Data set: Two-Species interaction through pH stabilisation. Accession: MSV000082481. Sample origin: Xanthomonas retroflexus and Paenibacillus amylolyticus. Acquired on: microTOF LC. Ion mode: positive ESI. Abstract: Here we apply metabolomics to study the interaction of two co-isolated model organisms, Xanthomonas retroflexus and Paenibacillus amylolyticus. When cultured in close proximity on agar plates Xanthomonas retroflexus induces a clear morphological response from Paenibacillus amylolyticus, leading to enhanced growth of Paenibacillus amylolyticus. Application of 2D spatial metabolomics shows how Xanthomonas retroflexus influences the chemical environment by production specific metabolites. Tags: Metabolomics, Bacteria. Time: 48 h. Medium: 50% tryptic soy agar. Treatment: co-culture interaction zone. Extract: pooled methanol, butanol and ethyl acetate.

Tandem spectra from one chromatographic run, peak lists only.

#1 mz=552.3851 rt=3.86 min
**S (above 50% of base peak)** 229.158
**M (10-50%)** 211.148, 183.153, 230.160
**W (below 10%)** 306.220, 212.150, 324.227, 342.239, 439.289, 184.156

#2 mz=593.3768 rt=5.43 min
**S (above 50% of base peak)** 110.077, 267.111, 575.353
**M (10-50%)** 221.108, 327.266, 239.118, 184.211, 249.100, 285.256, 166.101, 565.369, 309.124, 194.101, 309.257, 372.289, 547.361, 256.145, 211.123, 492.315, 156.082, 176.087, 520.310, 338.237, 576.353, 268.113, 464.322, 291.113, 566.376

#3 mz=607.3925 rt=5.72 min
**S (above 50% of base peak)** 110.077, 267.113, 239.118, 221.108, 198.226, 589.369, 341.283
**M (10-50%)** 579.390, 249.102, 166.100, 299.273, 309.123, 506.332, 194.100, 386.302, 590.377, 176.085, 193.112, 561.375, 211.123, 323.268, 238.135, 352.253, 256.143, 534.324, 324.262, 478.342, 580.387

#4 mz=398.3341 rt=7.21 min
**S (above 50% of base peak)** 352.323
**M (10-50%)** 184.138, 353.329, 398.328, 138.135
**W (below 10%)** 212.132, 98.064, 354.331, 128.077, 230.139

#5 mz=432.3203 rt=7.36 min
**S (above 50% of base peak)** 386.305
**M (10-50%)** 218.121, 387.309, 172.115, 246.113
**W (below 10%)** 200.115, 219.128

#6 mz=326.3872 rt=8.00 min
**S (above 50% of base peak)** 186.227
**M (10-50%)** 187.230, 184.208

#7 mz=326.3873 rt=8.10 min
**S (above 50% of base peak)** 186.225
**M (10-50%)** 187.233

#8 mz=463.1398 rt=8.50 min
**S (above 50% of base peak)** 225.048, 299.065
**M (10-50%)** 223.068, 281.054, 300.066, 226.047, 301.062, 207.037, 283.036
**W (below 10%)** 224.069, 285.016, 227.038, 149.050, 282.055, 267.006, 208.033, 265.026

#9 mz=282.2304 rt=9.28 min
**S (above 50% of base peak)** 134.101
**M (10-50%)** 211.139, 210.132
**W (below 10%)** 135.106, 106.071, 212.142, 224.146, 169.096

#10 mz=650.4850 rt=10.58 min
**S (above 50% of base peak)** 509.456
**M (10-50%)** 510.459, 507.442
**W (below 10%)** 285.250, 254.253, 299.260, 268.268, 508.447, 511.454

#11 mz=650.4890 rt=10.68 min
**S (above 50% of base peak)** 509.457
**M (10-50%)** 510.462, 507.445, 299.260, 254.249
**W (below 10%)** 268.266, 511.460, 508.450, 285.246, 109.105, 123.123

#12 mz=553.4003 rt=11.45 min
**S (above 50% of base peak)** 313.184
**M (10-50%)** 314.186
**W (below 10%)** 263.202, 315.183, 551.371, 312.175, 550.623

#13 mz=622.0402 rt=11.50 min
**S (above 50% of base peak)** 540.000
**M (10-50%)** 313.181, 331.961, 455.990

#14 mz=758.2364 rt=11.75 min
**S (above 50% of base peak)** 299.064, 359.029, 355.070
**M (10-50%)** 225.046, 281.053, 239.098, 300.064, 415.036, 221.087, 429.087, 167.060, 341.021, 356.070, 223.067, 285.013, 149.049, 360.030, 301.062, 416.036, 344.978
**W (below 10%)** 282.053, 361.028, 267.004, 138.060, 147.070, 357.067, 204.090, 240.100

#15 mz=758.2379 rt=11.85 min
**S (above 50% of base peak)** 299.066, 359.029, 355.072
**M (10-50%)** 225.047, 281.054, 239.101, 341.022, 415.040, 300.064, 429.093, 360.031, 285.011, 167.061, 416.037, 223.067, 301.065, 356.077, 344.979, 221.089
**W (below 10%)** 147.069, 149.051, 357.068, 361.028, 430.087, 267.007, 343.014, 240.100, 222.090

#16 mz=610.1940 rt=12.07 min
**S (above 50% of base peak)** 355.070, 285.013, 239.099, 299.065
**M (10-50%)** 356.071, 418.995, 221.088, 267.003, 357.068, 281.054, 400.985, 149.050, 286.012, 167.061, 300.066, 415.034, 287.009
**W (below 10%)** 344.978, 240.098, 225.045, 303.023, 301.061, 419.994, 268.002, 420.989, 401.986, 268.987, 241.096

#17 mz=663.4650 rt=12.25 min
**S (above 50% of base peak)** 495.265, 551.325
**M (10-50%)** 439.203, 496.267, 552.328, 383.142, 607.387
**W (below 10%)** 440.207, 384.146, 497.270, 327.077, 608.386

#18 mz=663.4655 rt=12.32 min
**S (above 50% of base peak)** 495.265, 551.327
**M (10-50%)** 439.204, 496.267, 552.334, 607.392, 383.140, 440.205
**W (below 10%)** 497.268, 384.142, 608.388, 327.081

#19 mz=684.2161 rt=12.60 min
**S (above 50% of base peak)** 359.030
**M (10-50%)** 355.071, 225.047, 239.099, 429.091, 341.019, 360.029, 299.063, 167.060, 285.012, 361.028, 221.088, 356.072, 149.048, 240.099, 400.987, 267.003
**W (below 10%)** 430.090, 419.001, 226.047, 281.050, 342.018, 343.011, 300.065, 357.070, 431.083, 223.067, 207.036
